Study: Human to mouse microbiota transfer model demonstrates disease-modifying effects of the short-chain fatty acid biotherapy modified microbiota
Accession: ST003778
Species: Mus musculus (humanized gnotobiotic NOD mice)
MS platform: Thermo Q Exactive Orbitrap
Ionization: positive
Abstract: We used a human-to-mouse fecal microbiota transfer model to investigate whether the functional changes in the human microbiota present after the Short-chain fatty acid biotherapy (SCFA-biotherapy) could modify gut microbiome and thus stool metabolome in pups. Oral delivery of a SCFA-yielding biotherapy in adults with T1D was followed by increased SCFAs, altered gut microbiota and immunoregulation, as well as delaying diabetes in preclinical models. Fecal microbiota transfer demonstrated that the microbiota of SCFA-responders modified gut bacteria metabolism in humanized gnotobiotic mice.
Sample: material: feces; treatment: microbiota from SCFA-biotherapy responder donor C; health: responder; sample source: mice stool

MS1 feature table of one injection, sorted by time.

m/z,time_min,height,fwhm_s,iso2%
170.0928,12.08,3.3e6,15,-
144.0771,12.08,2.3e6,16,-
217.1551,12.08,2.0e6,20,-
260.1973,12.08,2.0e6,20,-
318.1670,12.08,1.5e6,31,-
285.0546,12.08,1.2e6,16,-
204.1236,12.11,4.5e6,26,-
289.1760,12.11,4.1e6,15,-
401.1674,12.11,1.4e6,67,-
164.0459,12.11,1.3e6,20,-
295.0914,12.11,1.3e6,24,-
187.0719,12.12,3.8e6,15,-
352.1506,12.12,2.0e6,21,-
284.1248,12.12,1.3e6,53,-
235.1079,12.12,1.3e6,19,-
159.0768,12.12,1.2e6,21,-
209.0539,12.12,1.1e6,15,-
302.1829,12.14,1.9e6,15,-
319.1326,12.14,1.5e6,25,-
309.1438,12.14,1.1e6,20,-
173.1119,12.14,1.0e6,16,-
330.1542,12.15,4.6e6,47,-
287.1603,12.15,2.0e6,16,-
203.1032,12.17,5.5e6,20,-
204.0982,12.17,1.5e6,28,-
363.1405,12.17,1.5e6,14,-
218.1390,12.17,1.3e6,41,-
224.1133,12.18,2.2e6,72,-
398.1396,12.18,1.8e6,15,-
279.1322,12.18,1.8e6,16,-
280.1043,12.18,1.4e6,27,-
271.1411,12.20,2.6e6,20,-
196.0610,12.20,2.3e6,22,-
310.1147,12.20,2.2e6,16,-
195.0246,12.20,1.3e6,17,-
275.0741,12.20,1.3e6,69,-
411.0572,12.21,3.3e6,53,-
360.1651,12.21,1.9e6,37,-
247.0796,12.21,1.3e6,52,-
447.1584,12.24,2.3e6,15,-
266.1242,12.24,1.1e6,43,-
203.1396,12.26,3.5e6,15,-
242.1140,12.26,3.2e6,35,-
341.1468,12.26,2.6e6,16,-
228.0332,12.26,1.7e6,20,-
404.1662,12.26,1.4e6,23,-
339.1166,12.26,1.2e6,41,-
302.1215,12.26,1.1e6,29,-
342.1392,12.28,2.2e6,42,-
254.1500,12.28,2.2e6,16,-
433.0393,12.28,1.7e6,35,-
276.1073,12.28,1.7e6,22,-
332.1709,12.28,1.5e6,17,-
313.1379,12.28,1.5e6,29,-
181.0976,12.28,1.3e6,19,-
348.1420,12.28,1.3e6,23,-
113.0347,12.28,1.1e6,18,-
289.1525,12.29,5.4e6,16,-
383.0427,12.29,1.2e6,18,-
200.0924,12.31,3.2e6,20,-
222.0768,12.32,1.5e6,21,-
162.0765,12.34,5.2e6,24,-
274.1402,12.34,3.6e6,15,-
257.0748,12.34,1.9e6,13,-
194.1029,12.34,1.5e6,21,-
193.0901,12.34,1.5e6,28,-
340.1619,12.34,1.5e6,20,-
317.1341,12.34,1.2e6,21,-
241.1298,12.35,5.0e6,15,-
257.1131,12.35,2.4e6,22,-
225.0741,12.35,2.1e6,37,-
203.0533,12.35,2.0e6,34,-
399.1785,12.35,1.9e6,29,-
224.1287,12.35,1.6e6,26,-
371.1436,12.37,1.6e6,32,-
372.1954,12.37,1.4e6,16,-
291.1552,12.38,3.7e6,59,-
234.9182,12.40,4.6e6,82,-
216.1235,12.40,2.3e6,20,-
263.1122,12.40,1.6e6,19,-
245.1498,12.40,1.5e6,26,-
425.1770,12.40,1.3e6,19,-
206.0664,12.41,2.3e6,15,-
197.0791,12.41,2.0e6,18,-
291.1191,12.41,1.7e6,22,-
409.1807,12.41,1.6e6,15,-
316.1514,12.41,1.3e6,33,-
288.1918,12.41,1.3e6,15,-
219.1174,12.43,1.6e6,16,-
587.1379,12.43,1.6e6,23,-
345.1292,12.43,1.4e6,34,-
248.1496,12.43,1.2e6,18,-
202.0711,12.44,5.2e6,17,-
425.2397,12.44,2.7e6,15,-
173.0561,12.44,1.6e6,15,-
174.0390,12.46,5.0e6,16,-
357.1785,12.46,3.8e6,20,-
211.1060,12.46,3.3e6,16,-
276.1437,12.46,1.7e6,8,-
318.9005,12.46,1.2e6,55,-
240.1233,12.47,5.1e6,15,-
258.1336,12.47,4.2e6,20,-
183.0962,12.47,1.8e6,22,-
274.9107,12.47,1.6e6,55,-
340.1249,12.47,1.5e6,17,-
148.0970,12.49,3.9e6,17,-
565.1556,12.49,2.9e6,27,-
253.1551,12.49,2.5e6,16,-
401.2148,12.49,1.3e6,10,-
195.0381,12.49,1.2e6,17,-
266.1117,12.50,1.7e6,17,-
314.1714,12.52,2.0e6,16,-
219.1342,12.52,1.8e6,23,-
323.1602,12.52,1.4e6,19,-
324.1160,12.52,1.2e6,5,-
296.9185,12.53,1.8e6,52,-
146.1178,12.55,3.1e6,13,-
307.0930,12.55,1.7e6,18,-
106.9717,12.55,1.0e6,82,-
244.1294,12.56,4.5e6,19,-
407.1664,12.56,2.9e6,13,-
273.0017,12.56,1.8e6,13,-
199.0703,12.56,1.2e6,30,-
229.0813,12.56,1.1e6,24,-
116.1026,12.58,2.3e6,10,-
343.1631,12.58,2.0e6,19,-
367.1515,12.58,1.6e6,19,-
366.1298,12.58,1.5e6,19,-
359.1622,12.58,1.2e6,20,-
373.2093,12.58,1.2e6,29,-
116.0585,12.59,4.7e6,9,-
701.4939,12.59,2.2e6,127,-
380.1811,12.59,1.4e6,25,-
259.1654,12.59,1.2e6,21,-
162.0553,12.61,3.1e6,15,-
171.1130,12.61,2.1e6,10,-
305.0850,12.61,2.0e6,16,-
116.0525,12.61,1.2e6,9,-
372.1416,12.61,1.1e6,34,-
375.1991,12.61,1.1e6,18,-
224.0555,12.62,2.6e6,14,-
246.0375,12.62,2.2e6,15,-
200.1763,12.62,2.0e6,15,-
379.1712,12.62,1.7e6,21,-
358.1361,12.62,1.6e6,26,-
200.0275,12.64,5.1e6,14,-
173.0925,12.64,2.7e6,34,-
196.0973,12.65,5.3e6,13,-
306.0810,12.65,3.1e6,17,-
160.0349,12.65,2.5e6,13,-
390.1871,12.65,1.2e6,18,-
308.1609,12.65,1.1e6,26,-
116.1043,12.67,3.1e6,7,-
295.1271,12.67,2.9e6,19,-
327.1578,12.67,2.5e6,16,-
116.0402,12.67,2.1e6,7,-
257.1373,12.67,1.8e6,25,-
265.9991,12.67,1.5e6,18,-
319.1623,12.67,1.2e6,7,-
369.1652,12.67,1.1e6,19,-
217.1550,12.67,1.0e6,15,-
252.0594,12.68,3.2e6,16,-
354.0578,12.68,2.6e6,13,-
240.1085,12.68,1.6e6,32,-
381.1653,12.68,1.4e6,20,-
274.0412,12.68,1.2e6,15,-
136.0620,12.68,1.1e6,13,-
117.0681,12.70,3.7e6,16,-
340.1870,12.70,3.2e6,12,-
299.1360,12.70,2.9e6,17,-
322.1880,12.70,2.2e6,23,-
427.1859,12.70,1.1e6,19,-
268.0927,12.71,4.2e6,44,-
357.1415,12.71,2.5e6,15,-
214.1191,12.71,2.4e6,17,-
333.0788,12.71,2.3e6,16,-
247.0581,12.71,1.3e6,18,-
475.3261,12.73,4.5e6,134,-
383.1545,12.73,2.5e6,23,-
344.1939,12.73,2.4e6,26,-
333.1776,12.73,1.4e6,14,-
247.1653,12.73,1.3e6,24,-
195.1132,12.73,1.2e6,13,-
248.1497,12.73,1.2e6,21,-
240.1345,12.73,1.2e6,26,-
345.1782,12.73,1.1e6,13,-
191.1477,12.73,1.1e6,15,-
245.0636,12.74,2.8e6,30,-
175.0603,12.74,2.5e6,19,-
337.1623,12.74,2.0e6,25,-
702.4971,12.74,1.3e6,12,-
421.1629,12.74,1.1e6,19,-
245.1135,12.76,3.9e6,57,-
116.0875,12.76,3.3e6,4,-
224.0922,12.76,2.2e6,18,-
289.0492,12.76,1.3e6,11,-
430.1939,12.76,1.2e6,36,-
348.1420,12.76,1.1e6,15,-
180.0871,12.77,3.2e6,16,-
172.0721,12.77,1.1e6,21,-
189.0875,12.79,4.7e6,17,-
365.1737,12.79,3.4e6,13,-
186.1129,12.79,2.1e6,15,-
418.1966,12.79,1.4e6,34,-
346.1115,12.79,1.2e6,48,-
316.1516,12.79,1.1e6,16,-
278.0639,12.80,1.7e6,15,-
175.0798,12.80,1.5e6,15,-
198.0878,12.82,5.5e6,22,-
116.0641,12.82,2.4e6,6,-
210.0977,12.82,2.3e6,21,-
259.0923,12.82,1.9e6,28,-
371.1068,12.82,1.0e6,25,-
210.1129,12.83,3.1e6,15,-
437.1272,12.83,2.5e6,18,-
331.1138,12.83,2.0e6,21,-
311.1602,12.83,1.9e6,28,-
411.2243,12.83,1.7e6,27,-
465.2097,12.83,1.6e6,24,-
260.1972,12.85,5.0e6,19,-
230.1027,12.85,2.0e6,50,-
265.1118,12.85,1.8e6,19,-
243.0975,12.85,1.7e6,24,-
176.6030,12.85,1.7e6,14,-
267.0976,12.85,1.6e6,17,-
351.2509,12.85,1.2e6,57,-
206.1028,12.87,4.8e6,34,-
391.1869,12.87,2.5e6,17,-
143.0818,12.87,2.4e6,15,-
292.1388,12.87,2.1e6,26,-
304.1024,12.87,1.5e6,89,-
425.2397,12.87,1.3e6,13,-
432.1722,12.87,1.2e6,25,-
160.1076,12.88,2.2e6,15,-
104.0707,12.88,2.1e6,17,-
321.1298,12.88,2.0e6,24,-
343.1117,12.88,1.7e6,16,-
226.0824,12.88,1.4e6,14,-
184.0722,12.88,1.2e6,17,-
375.1764,12.88,1.2e6,32,-
246.0974,12.90,2.9e6,31,-
256.1178,12.90,2.4e6,16,-
174.0877,12.91,3.0e6,12,-
298.1289,12.91,2.0e6,13,-
349.1116,12.91,1.9e6,25,-
248.1246,12.91,1.8e6,18,-
188.1035,12.93,3.6e6,23,-
281.6352,12.93,2.2e6,20,-
334.1251,12.94,1.7e6,17,-
196.0590,12.94,1.5e6,25,-
564.2143,12.94,1.2e6,21,-
350.0964,12.96,2.6e6,17,-
400.2192,12.96,1.4e6,15,-
342.1402,12.97,2.7e6,45,-
262.0919,12.97,1.5e6,50,-
146.1376,12.97,1.4e6,7,-
162.0986,12.97,1.3e6,12,-
406.1308,12.97,1.3e6,14,-
439.1871,12.97,1.3e6,34,-
356.1571,12.97,1.1e6,16,-
203.1032,12.99,3.0e6,21,-
275.1365,12.99,2.5e6,19,-
569.1695,12.99,2.3e6,17,-
129.1024,12.99,2.1e6,20,-
332.1936,12.99,1.8e6,18,-
399.1874,12.99,1.4e6,20,-
344.1338,12.99,1.0e6,18,-
364.1994,13.00,5.3e6,16,-
347.0955,13.00,4.8e6,52,-
269.1131,13.00,3.3e6,24,-
226.0459,13.00,2.6e6,16,-
202.1081,13.00,1.5e6,35,-
329.0842,13.00,1.1e6,16,-
284.1248,13.02,4.0e6,23,-
258.1337,13.02,2.9e6,23,-
161.0925,13.02,2.3e6,16,-
218.1392,13.02,1.6e6,23,-
282.0699,13.02,1.3e6,15,-
516.1799,13.02,1.2e6,14,-
119.0493,13.03,1.6e6,16,-
234.1089,13.03,1.1e6,32,-
308.1350,13.05,4.0e6,32,-
260.1128,13.05,3.4e6,15,-
248.0272,13.05,2.3e6,15,-
204.0639,13.05,2.1e6,16,-
207.0769,13.05,2.1e6,14,-
494.1979,13.05,1.7e6,14,-
403.1821,13.05,1.4e6,61,-
162.0946,13.05,1.1e6,12,-
192.1090,13.06,3.6e6,15,-
367.0280,13.06,3.1e6,14,-
208.1185,13.06,1.8e6,18,-
260.0883,13.06,1.5e6,20,-
389.0099,13.06,1.2e6,14,-
319.1620,13.06,1.1e6,15,-
123.0443,13.08,2.6e6,18,-
335.1351,13.09,2.2e6,31,-
298.1021,13.09,2.1e6,23,-
330.1488,13.09,2.0e6,17,-
147.0443,13.09,1.3e6,15,-
147.0768,13.09,1.2e6,20,-
182.0943,13.09,1.2e6,9,-
173.0425,13.09,1.1e6,54,-
216.0873,13.11,4.7e6,48,-
260.1488,13.11,2.2e6,14,-
168.0638,13.11,1.5e6,16,-
144.1022,13.12,2.3e6,14,-
347.1246,13.14,2.0e6,38,-
281.1501,13.15,5.5e6,14,-
220.0821,13.15,4.9e6,18,-
330.1160,13.15,2.9e6,25,-
225.0374,13.15,2.6e6,16,-
302.0870,13.15,1.5e6,33,-
375.1986,13.15,1.2e6,17,-
187.0719,13.15,1.1e6,48,-
701.2110,13.17,1.5e6,17,-
247.1292,13.18,4.2e6,55,-
188.0357,13.18,2.3e6,16,-
215.0644,13.18,1.1e6,17,-
274.0921,13.20,4.0e6,31,-
314.1089,13.20,3.9e6,16,-
290.1232,13.20,2.1e6,45,-
208.1813,13.20,1.5e6,80,-
204.0982,13.20,1.4e6,23,-
336.0917,13.20,1.4e6,15,-
188.0924,13.20,1.4e6,29,-
244.1183,13.20,1.3e6,20,-
201.0876,13.21,3.4e6,35,-
274.1883,13.21,1.5e6,18,-
313.1157,13.21,1.3e6,14,-
172.0673,13.21,1.3e6,20,-
259.1401,13.21,1.1e6,20,-
286.1764,13.23,1.6e6,16,-
190.1192,13.24,5.1e6,16,-
180.0776,13.24,1.2e6,13,-
287.1238,13.26,3.4e6,50,-
231.0979,13.26,2.7e6,73,-
636.1221,13.26,1.8e6,14,-
148.0972,13.26,1.5e6,23,-
206.1394,13.26,1.2e6,16,-
246.0613,13.26,1.2e6,15,-
394.1723,13.26,1.1e6,23,-
197.0906,13.28,1.8e6,22,-
239.1508,13.28,1.8e6,14,-
290.1506,13.31,2.2e6,13,-
380.1817,13.31,1.9e6,21,-
301.1027,13.31,1.8e6,24,-
321.1482,13.31,1.6e6,32,-
374.2389,13.31,1.3e6,16,-
258.1091,13.32,5.3e6,24,-
267.1345,13.32,2.8e6,31,-
227.0644,13.32,1.6e6,16,-
340.1872,13.32,1.1e6,16,-
194.1029,13.34,2.8e6,27,-
246.1817,13.34,2.0e6,16,-
329.1475,13.34,1.3e6,21,-
354.0776,13.34,1.2e6,17,-
217.1552,13.34,1.1e6,25,-
280.2123,13.34,1.1e6,27,-
277.1397,13.35,5.0e6,38,-
233.0637,13.35,1.5e6,25,-
246.1341,13.35,1.5e6,19,-
297.1190,13.37,1.3e6,41,-
248.1134,13.38,4.2e6,54,-
332.0956,13.40,5.4e6,21,-
256.0932,13.40,2.5e6,22,-
292.1034,13.40,2.2e6,28,-
211.6059,13.40,2.2e6,14,-
287.0997,13.40,1.2e6,20,-
428.1420,13.40,1.2e6,28,-
281.1116,13.41,1.9e6,28,-
366.0642,13.41,1.4e6,22,-
301.1761,13.41,1.3e6,11,-
828.2994,13.43,1.1e6,19,-
401.2047,13.44,1.6e6,18,-
314.1462,13.44,1.5e6,20,-
294.1449,13.44,1.2e6,14,-
351.1289,13.44,1.2e6,16,-
833.2539,13.44,1.1e6,15,-
341.1340,13.44,1.1e6,45,-
319.1505,13.46,2.0e6,17,-
442.2703,13.46,1.1e6,42,-
296.0995,13.47,1.6e6,17,-
314.1713,13.47,1.3e6,13,-
292.1528,13.47,1.3e6,27,-
401.1675,13.47,1.2e6,28,-
240.1234,13.49,1.7e6,16,-
354.2025,13.49,1.1e6,22,-
351.1576,13.52,1.6e6,21,-
332.1336,13.52,1.2e6,18,-
331.1624,13.52,1.1e6,18,-
272.1609,13.54,2.6e6,15,-
402.1508,13.54,2.1e6,27,-
371.2016,13.54,1.5e6,17,-
346.1973,13.55,1.7e6,17,-
365.1522,13.55,1.7e6,17,-
357.1659,13.55,1.5e6,14,-
407.1659,13.55,1.4e6,31,-
391.1465,13.55,1.4e6,14,-
296.1608,13.57,3.7e6,16,-
